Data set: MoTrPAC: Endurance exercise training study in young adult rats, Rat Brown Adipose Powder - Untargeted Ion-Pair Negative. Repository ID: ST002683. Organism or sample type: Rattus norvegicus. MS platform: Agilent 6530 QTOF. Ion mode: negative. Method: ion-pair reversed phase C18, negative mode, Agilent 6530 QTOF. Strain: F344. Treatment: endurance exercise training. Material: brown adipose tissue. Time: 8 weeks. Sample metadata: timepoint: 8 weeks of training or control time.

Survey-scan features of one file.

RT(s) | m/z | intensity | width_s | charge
406 | 860.055 | 2.2e3 | 6 | -
407 | 574.964 | 5.4e3 | 9 | -
407 | 560.002 | 2.8e3 | 9 | -
408 | 752.994 | 5.6e3 | 10 | -
408 | 502.988 | 5.3e3 | 6 | 1
408 | 580.980 | 3.6e3 | 5 | -
409 | 330.974 | 1.0e4 | 6 | -
409 | 485.015 | 1.0e4 | 6 | -
409 | 491.032 | 7.9e3 | 6 | 1
409 | 373.024 | 7.0e3 | 7 | -
409 | 332.971 | 5.5e3 | 5 | -
409 | 435.021 | 5.3e3 | 5 | -
409 | 506.998 | 4.3e3 | 7 | -
409 | 679.009 | 3.7e3 | 6 | -
409 | 283.019 | 2.1e3 | 13 | -
410 | 417.048 | 1.1e4 | 4 | 1
410 | 103.041 | 1.0e4 | 6 | -
410 | 423.063 | 8.6e3 | 4 | -
410 | 229.069 | 6.9e3 | 5 | -
410 | 379.039 | 5.2e3 | 7 | -
410 | 263.007 | 5.2e3 | 5 | -
410 | 439.030 | 4.6e3 | 5 | -
410 | 367.054 | 4.4e3 | 5 | -
410 | 445.048 | 4.1e3 | 8 | -
410 | 457.002 | 4.0e3 | 8 | -
410 | 543.076 | 3.9e3 | 4 | -
410 | 477.007 | 3.5e3 | 4 | -
410 | 352.956 | 3.5e3 | 7 | -
410 | 401.023 | 3.4e3 | 16 | -
410 | 611.042 | 3.3e3 | 5 | -
410 | 218.982 | 2.9e3 | 9 | -
410 | 482.102 | 2.9e3 | 8 | -
410 | 513.016 | 2.6e3 | 9 | -
410 | 313.003 | 2.6e3 | 6 | -
410 | 499.051 | 2.5e3 | 5 | -
411 | 395.005 | 5.8e3 | 7 | -
411 | 261.029 | 5.2e3 | 6 | -
411 | 305.056 | 4.1e3 | 5 | -
411 | 185.043 | 2.9e3 | 5 | -
411 | 387.058 | 2.8e3 | 4 | -
411 | 319.018 | 2.6e3 | 7 | -
411 | 431.083 | 2.4e3 | 4 | -
411 | 318.076 | 2.4e3 | 7 | -
411 | 521.029 | 2.2e3 | 5 | -
411 | 416.991 | 2.1e3 | 5 | -
411 | 565.059 | 2.1e3 | 5 | -
412 | 426.078 | 5.2e3 | 6 | -
412 | 595.043 | 4.9e3 | 8 | 1
412 | 425.033 | 2.6e3 | 11 | -
412 | 999.921 | 2.3e3 | 5 | -
413 | 189.041 | 7.7e3 | 6 | -
413 | 132.924 | 7.0e3 | 8 | -
413 | 180.842 | 6.7e3 | 6 | -
413 | 115.921 | 4.5e3 | 7 | -
413 | 346.057 | 4.2e3 | 6 | -
413 | 100.934 | 3.6e3 | 20 | -
413 | 143.912 | 2.3e3 | 6 | -
414 | 382.052 | 7.0e3 | 8 | -
414 | 178.844 | 5.8e3 | 6 | -
414 | 306.077 | 5.5e3 | 6 | -
414 | 494.045 | 5.5e3 | 11 | 1
414 | 356.995 | 4.1e3 | 20 | -
414 | 338.032 | 3.1e3 | 5 | -
414 | 847.066 | 2.7e3 | 8 | -
414 | 141.915 | 2.5e3 | 4 | -
414 | 617.024 | 2.3e3 | 10 | -
414 | 401.959 | 2.1e3 | 9 | -
415 | 432.981 | 5.7e3 | 18 | -
415 | 514.982 | 3.7e3 | 17 | -
415 | 301.967 | 3.6e3 | 9 | -
415 | 385.025 | 3.0e3 | 11 | -
415 | 335.010 | 2.7e3 | 23 | -
415 | 404.035 | 2.5e3 | 6 | -
415 | 486.036 | 2.5e3 | 9 | -
415 | 129.019 | 2.0e3 | 5 | -
416 | 360.014 | 5.5e3 | 6 | -
416 | 191.020 | 3.8e3 | 7 | -
416 | 255.984 | 2.8e3 | 22 | -
416 | 265.943 | 2.2e3 | 5 | -
417 | 424.936 | 2.3e3 | 8 | -
418 | 288.120 | 6.3e3 | 5 | -
418 | 110.986 | 4.3e3 | 9 | -
418 | 304.982 | 3.9e3 | 7 | -
418 | 296.974 | 3.7e3 | 9 | -
418 | 724.087 | 3.5e3 | 9 | 1
418 | 399.976 | 3.3e3 | 11 | -
418 | 416.982 | 2.7e3 | 6 | -
418 | 472.938 | 2.6e3 | 15 | -
418 | 746.068 | 2.4e3 | 7 | -
418 | 434.024 | 2.3e3 | 11 | -
419 | 290.960 | 4.7e3 | 11 | -
419 | 446.098 | 4.3e3 | 7 | -
419 | 601.106 | 2.5e3 | 10 | -
420 | 198.919 | 2.9e3 | 14 | -
420 | 99.926 | 2.8e3 | 19 | -
421 | 372.960 | 5.0e3 | 8 | -
421 | 390.932 | 2.8e3 | 19 | -
421 | 536.964 | 2.6e3 | 14 | -
421 | 310.202 | 2.4e3 | 6 | -
422 | 454.962 | 3.4e3 | 13 | -
422 | 416.980 | 3.3e3 | 13 | -
422 | 401.024 | 2.1e3 | 7 | -
423 | 474.968 | 3.3e3 | 15 | -
423 | 343.027 | 2.5e3 | 10 | -
423 | 350.110 | 2.5e3 | 7 | -
423 | 362.986 | 2.4e3 | 18 | -
423 | 520.993 | 2.1e3 | 6 | -
424 | 299.006 | 1.1e4 | 16 | 1
424 | 134.895 | 2.5e3 | 10 | -
424 | 311.015 | 2.4e3 | 9 | -
424 | 117.929 | 2.4e3 | 18 | -
424 | 522.958 | 2.1e3 | 15 | -
425 | 141.017 | 8.7e3 | 15 | -
425 | 480.986 | 5.2e3 | 10 | -
425 | 276.942 | 4.8e3 | 13 | -
425 | 236.971 | 4.4e3 | 17 | -
425 | 316.979 | 3.9e3 | 14 | -
425 | 358.947 | 3.7e3 | 15 | -
425 | 219.979 | 2.7e3 | 11 | -
425 | 482.986 | 2.2e3 | 7 | -
425 | 425.973 | 2.1e3 | 8 | -
425 | 484.970 | 2.1e3 | 8 | -
426 | 381.009 | 1.1e4 | 14 | 1
426 | 340.996 | 8.0e3 | 14 | -
426 | 463.012 | 6.4e3 | 12 | -
426 | 374.992 | 5.0e3 | 11 | 1
426 | 387.026 | 4.7e3 | 13 | -
426 | 580.987 | 3.7e3 | 11 | 1
426 | 440.963 | 3.4e3 | 7 | -
426 | 587.004 | 3.1e3 | 8 | -
426 | 598.958 | 2.8e3 | 12 | -
426 | 400.978 | 2.6e3 | 18 | -
426 | 540.970 | 2.2e3 | 20 | -
426 | 490.984 | 2.0e3 | 8 | -
426 | 429.012 | 2.0e3 | 10 | -
427 | 422.999 | 9.3e3 | 5 | 1
427 | 61.989 | 9.1e3 | 20 | -
427 | 505.001 | 6.5e3 | 9 | -
427 | 498.984 | 6.0e3 | 14 | 1
427 | 398.982 | 5.9e3 | 16 | -
427 | 305.023 | 5.5e3 | 14 | -
427 | 516.955 | 3.4e3 | 13 | -
427 | 456.995 | 3.1e3 | 15 | -
427 | 438.994 | 3.0e3 | 5 | -
427 | 556.973 | 2.8e3 | 17 | -
427 | 143.992 | 2.8e3 | 7 | -
427 | 318.973 | 2.8e3 | 14 | -
427 | 347.012 | 2.8e3 | 8 | -
427 | 282.958 | 2.7e3 | 15 | -
427 | 434.950 | 2.6e3 | 14 | -
428 | 1108.118 | 3.9e3 | 4 | -
428 | 119.947 | 3.6e3 | 10 | -
428 | 469.030 | 2.5e3 | 9 | -
428 | 394.962 | 2.1e3 | 9 | -
429 | 782.059 | 7.5e3 | 4 | -
429 | 229.012 | 5.8e3 | 12 | -
429 | 1086.137 | 5.2e3 | 13 | 1
429 | 726.041 | 4.2e3 | 4 | -
429 | 856.096 | 4.1e3 | 4 | -
429 | 178.018 | 3.2e3 | 5 | -
429 | 328.937 | 2.6e3 | 10 | -
429 | 914.098 | 2.4e3 | 5 | -
429 | 906.136 | 2.2e3 | 4 | -
430 | 612.069 | 1.2e4 | 10 | -
430 | 892.120 | 1.1e4 | 6 | 1
430 | 698.079 | 1.0e4 | 10 | -
430 | 774.096 | 8.0e3 | 8 | 1
430 | 576.031 | 7.6e3 | 10 | -
430 | 700.076 | 4.1e3 | 10 | 1
430 | 1064.627 | 3.6e3 | 4 | -
430 | 746.109 | 3.4e3 | 10 | -
430 | 832.099 | 2.7e3 | 4 | -
430 | 673.594 | 2.0e3 | 8 | -
431 | 1013.131 | 6.1e3 | 8 | -
431 | 960.590 | 2.2e3 | 8 | -
432 | 963.156 | 5.0e3 | 9 | 1
432 | 408.012 | 3.5e3 | 8 | -
432 | 99.116 | 3.3e3 | 4 | -
432 | 951.607 | 2.7e3 | 6 | 2
432 | 60.215 | 2.4e3 | 4 | -
432 | 60.268 | 2.4e3 | 5 | -
432 | 943.622 | 2.2e3 | 8 | -
434 | 982.151 | 4.7e3 | 9 | -
434 | 319.043 | 3.4e3 | 12 | -
434 | 559.028 | 3.2e3 | 7 | -
434 | 655.994 | 2.8e3 | 9 | -
434 | 620.053 | 2.1e3 | 9 | -
435 | 1012.631 | 8.0e3 | 8 | 1
435 | 638.024 | 6.9e3 | 10 | 1
435 | 612.570 | 6.0e3 | 10 | 2
435 | 673.094 | 4.5e3 | 9 | -
435 | 954.615 | 4.4e3 | 8 | 2
435 | 578.027 | 3.5e3 | 8 | -
435 | 804.043 | 3.1e3 | 6 | -
435 | 820.091 | 2.9e3 | 10 | -
435 | 1023.620 | 2.7e3 | 5 | 2
435 | 962.598 | 2.6e3 | 9 | -
435 | 766.087 | 2.5e3 | 6 | -
435 | 699.080 | 2.4e3 | 10 | -
435 | 778.044 | 2.2e3 | 10 | -
435 | 904.581 | 2.1e3 | 5 | -
436 | 720.057 | 1.2e4 | 5 | 1
436 | 1015.639 | 9.5e3 | 6 | 2
436 | 726.042 | 3.8e3 | 5 | -
436 | 802.031 | 3.3e3 | 5 | -
436 | 119.947 | 3.3e3 | 5 | -
436 | 800.026 | 2.5e3 | 4 | -
436 | 508.109 | 2.2e3 | 6 | -
436 | 965.605 | 2.2e3 | 3 | 2
436 | 117.930 | 2.2e3 | 3 | -
436 | 902.091 | 2.0e3 | 9 | -
437 | 603.049 | 3.9e3 | 12 | -
438 | 1023.099 | 3.8e3 | 8 | -
439 | 219.978 | 4.2e3 | 13 | -
439 | 385.039 | 3.4e3 | 8 | -
440 | 343.970 | 2.2e3 | 13 | -
441 | 407.023 | 8.0e3 | 7 | -
441 | 645.097 | 8.0e3 | 5 | 1
441 | 301.980 | 2.7e3 | 12 | -
441 | 667.079 | 2.6e3 | 6 | -
442 | 421.971 | 3.4e3 | 9 | -
442 | 344.026 | 3.2e3 | 10 | -
442 | 259.022 | 3.0e3 | 9 | -
442 | 420.017 | 2.8e3 | 7 | -
443 | 404.048 | 6.7e3 | 9 | 1
443 | 426.029 | 5.1e3 | 8 | -
443 | 502.016 | 3.4e3 | 8 | -
443 | 511.014 | 2.2e3 | 9 | -
444 | 598.960 | 3.6e3 | 8 | -
444 | 416.982 | 3.6e3 | 10 | 1
444 | 392.966 | 3.2e3 | 13 | -
444 | 522.969 | 3.2e3 | 11 | -
444 | 562.987 | 2.9e3 | 4 | -
444 | 358.947 | 2.7e3 | 10 | -
444 | 540.972 | 2.3e3 | 8 | -
444 | 508.030 | 2.2e3 | 9 | -
444 | 483.967 | 2.1e3 | 8 | -
445 | 463.013 | 9.9e3 | 8 | 1
445 | 59.015 | 9.1e3 | 11 | -
445 | 505.001 | 9.0e3 | 8 | 1
445 | 340.995 | 8.8e3 | 8 | 1
445 | 498.985 | 6.6e3 | 8 | 1
445 | 480.985 | 5.9e3 | 7 | -
445 | 132.924 | 5.8e3 | 9 | -
445 | 143.992 | 5.1e3 | 13 | -
445 | 119.947 | 3.6e3 | 6 | -
445 | 440.967 | 3.5e3 | 8 | -
445 | 425.974 | 3.1e3 | 8 | -
445 | 282.958 | 3.0e3 | 10 | -
446 | 234.976 | 8.9e3 | 16 | -
446 | 387.027 | 7.1e3 | 8 | -
446 | 398.982 | 6.4e3 | 13 | -
446 | 305.024 | 5.5e3 | 8 | -
446 | 587.004 | 4.6e3 | 9 | -
446 | 580.987 | 4.6e3 | 7 | 1
446 | 316.980 | 4.4e3 | 15 | -
446 | 474.969 | 3.8e3 | 12 | 1
446 | 469.029 | 3.8e3 | 8 | -
446 | 516.957 | 3.7e3 | 13 | -
446 | 482.986 | 3.2e3 | 7 | -
446 | 556.969 | 2.8e3 | 9 | -
446 | 545.016 | 2.8e3 | 10 | -
446 | 546.990 | 2.6e3 | 6 | -
446 | 334.979 | 2.4e3 | 7 | -
446 | 622.974 | 2.4e3 | 26 | 1
446 | 223.020 | 2.3e3 | 8 | -
446 | 464.993 | 2.2e3 | 9 | -
447 | 700.117 | 3.1e3 | 6 | -
447 | 372.171 | 3.1e3 | 6 | -
447 | 176.989 | 2.8e3 | 10 | -
447 | 383.984 | 2.7e3 | 11 | -
447 | 296.185 | 2.5e3 | 7 | -
448 | 572.984 | 2.8e3 | 9 | -
448 | 466.990 | 2.7e3 | 8 | -
448 | 384.986 | 2.6e3 | 6 | -
448 | 442.974 | 2.6e3 | 13 | -
448 | 110.976 | 2.3e3 | 5 | -
449 | 113.022 | 2.9e3 | 9 | -
449 | 271.012 | 2.4e3 | 7 | -
449 | 115.997 | 2.4e3 | 4 | -
449 | 548.990 | 2.0e3 | 9 | -
450 | 187.982 | 4.4e3 | 9 | -
450 | 189.008 | 3.8e3 | 8 | -
450 | 424.999 | 3.2e3 | 9 | -
450 | 185.007 | 2.9e3 | 7 | -
450 | 433.965 | 2.0e3 | 6 | -
451 | 103.004 | 1.0e4 | 6 | -
451 | 474.979 | 6.9e3 | 5 | -
451 | 1024.007 | 3.3e3 | 6 | 1
451 | 534.979 | 3.0e3 | 6 | -
451 | 468.990 | 2.6e3 | 4 | -
451 | 616.981 | 2.6e3 | 9 | -
451 | 160.962 | 2.6e3 | 7 | -
451 | 376.989 | 2.6e3 | 5 | -
451 | 726.979 | 2.5e3 | 5 | -
451 | 283.006 | 2.3e3 | 4 | -
451 | 85.028 | 2.2e3 | 5 | -
452 | 607.001 | 7.1e3 | 5 | -
452 | 328.937 | 4.6e3 | 7 | -
452 | 711.032 | 4.6e3 | 6 | -
452 | 476.103 | 4.0e3 | 4 | -
452 | 892.120 | 2.7e3 | 8 | -
452 | 342.995 | 2.6e3 | 8 | -
452 | 914.102 | 2.5e3 | 10 | -
452 | 985.012 | 2.4e3 | 7 | -
452 | 963.032 | 2.3e3 | 5 | 1
452 | 75.009 | 2.3e3 | 4 | -
452 | 874.967 | 2.2e3 | 5 | -
452 | 326.986 | 2.2e3 | 15 | -
453 | 580.129 | 9.1e3 | 5 | 1
453 | 437.007 | 6.2e3 | 8 | -
453 | 733.010 | 5.4e3 | 7 | -
453 | 78.960 | 4.8e3 | 9 | -
453 | 482.013 | 4.3e3 | 5 | -
453 | 439.983 | 4.1e3 | 8 | -
453 | 602.110 | 3.8e3 | 6 | -
453 | 450.035 | 3.5e3 | 7 | -
453 | 320.093 | 3.0e3 | 6 | -
453 | 349.012 | 2.4e3 | 10 | -
453 | 628.988 | 2.1e3 | 25 | -
454 | 393.017 | 5.1e3 | 11 | -
454 | 502.991 | 4.5e3 | 10 | -
454 | 236.949 | 4.1e3 | 8 | -
454 | 432.112 | 3.9e3 | 7 | -
454 | 348.970 | 3.0e3 | 11 | -
454 | 242.965 | 2.5e3 | 4 | -
454 | 565.986 | 2.4e3 | 9 | -
454 | 625.161 | 2.2e3 | 6 | -
455 | 313.990 | 7.5e3 | 8 | -
455 | 408.985 | 5.9e3 | 13 | -
455 | 415.001 | 5.7e3 | 10 | -
455 | 332.998 | 3.9e3 | 7 | -
455 | 330.952 | 2.6e3 | 6 | -
455 | 466.183 | 2.6e3 | 6 | -
455 | 254.966 | 2.4e3 | 8 | -
455 | 382.947 | 2.1e3 | 10 | -
456 | 490.987 | 6.0e3 | 11 | -
456 | 276.941 | 3.9e3 | 21 | -
456 | 572.990 | 3.8e3 | 16 | 1
456 | 524.974 | 2.5e3 | 22 | -
456 | 117.929 | 2.3e3 | 17 | -
456 | 654.991 | 2.3e3 | 13 | -
456 | 417.975 | 2.2e3 | 6 | -
457 | 473.032 | 3.7e3 | 7 | -
457 | 368.930 | 2.1e3 | 14 | -
458 | 374.993 | 5.8e3 | 14 | 1
458 | 119.948 | 2.3e3 | 13 | -
458 | 299.160 | 2.0e3 | 11 | -
459 | 580.986 | 3.3e3 | 16 | -
459 | 99.926 | 2.7e3 | 15 | -
460 | 1062.018 | 7.0e3 | 6 | -
460 | 957.970 | 5.3e3 | 3 | -
460 | 558.963 | 2.7e3 | 7 | -
460 | 545.014 | 2.6e3 | 12 | -
460 | 378.188 | 2.6e3 | 12 | -
460 | 383.983 | 2.4e3 | 15 | -
460 | 368.973 | 2.2e3 | 8 | -
461 | 306.051 | 6.3e3 | 7 | -
461 | 115.921 | 3.8e3 | 15 | -
461 | 100.934 | 3.8e3 | 16 | -
461 | 456.994 | 3.4e3 | 17 | -
461 | 440.966 | 3.3e3 | 11 | -
461 | 469.028 | 3.3e3 | 13 | -
461 | 434.951 | 3.2e3 | 12 | 1
461 | 176.989 | 2.5e3 | 15 | -
461 | 540.974 | 2.3e3 | 12 | -
461 | 261.029 | 2.1e3 | 16 | -
462 | 387.026 | 6.5e3 | 12 | -
462 | 416.982 | 3.7e3 | 11 | 1
462 | 390.143 | 3.6e3 | 22 | -
462 | 474.968 | 3.2e3 | 15 | -
462 | 392.965 | 2.8e3 | 19 | -
462 | 425.973 | 2.7e3 | 15 | -
462 | 382.988 | 2.7e3 | 9 | -
462 | 301.981 | 2.2e3 | 18 | -
463 | 325.015 | 8.2e3 | 6 | -
463 | 398.982 | 7.0e3 | 14 | 1
463 | 305.024 | 6.8e3 | 11 | -
463 | 480.987 | 6.4e3 | 9 | 1
463 | 498.985 | 5.4e3 | 14 | -
463 | 587.004 | 5.3e3 | 12 | 1
463 | 296.185 | 4.6e3 | 14 | 1
463 | 372.171 | 4.3e3 | 14 | 1
463 | 511.019 | 3.2e3 | 12 | -
463 | 347.012 | 2.8e3 | 15 | -
463 | 604.972 | 2.6e3 | 13 | 1
463 | 556.971 | 2.6e3 | 11 | -
463 | 507.976 | 2.5e3 | 12 | -
463 | 464.991 | 2.4e3 | 10 | -
463 | 223.020 | 2.3e3 | 14 | -
463 | 562.985 | 2.3e3 | 12 | -
463 | 472.147 | 2.1e3 | 10 | -
464 | 303.033 | 1.0e4 | 6 | -
464 | 505.001 | 9.4e3 | 13 | 1
464 | 340.995 | 8.4e3 | 15 | 1
464 | 463.013 | 8.3e3 | 13 | 1
464 | 132.924 | 6.2e3 | 15 | -
464 | 143.992 | 5.7e3 | 13 | -
464 | 454.174 | 3.9e3 | 12 | 1
464 | 522.970 | 3.7e3 | 11 | -
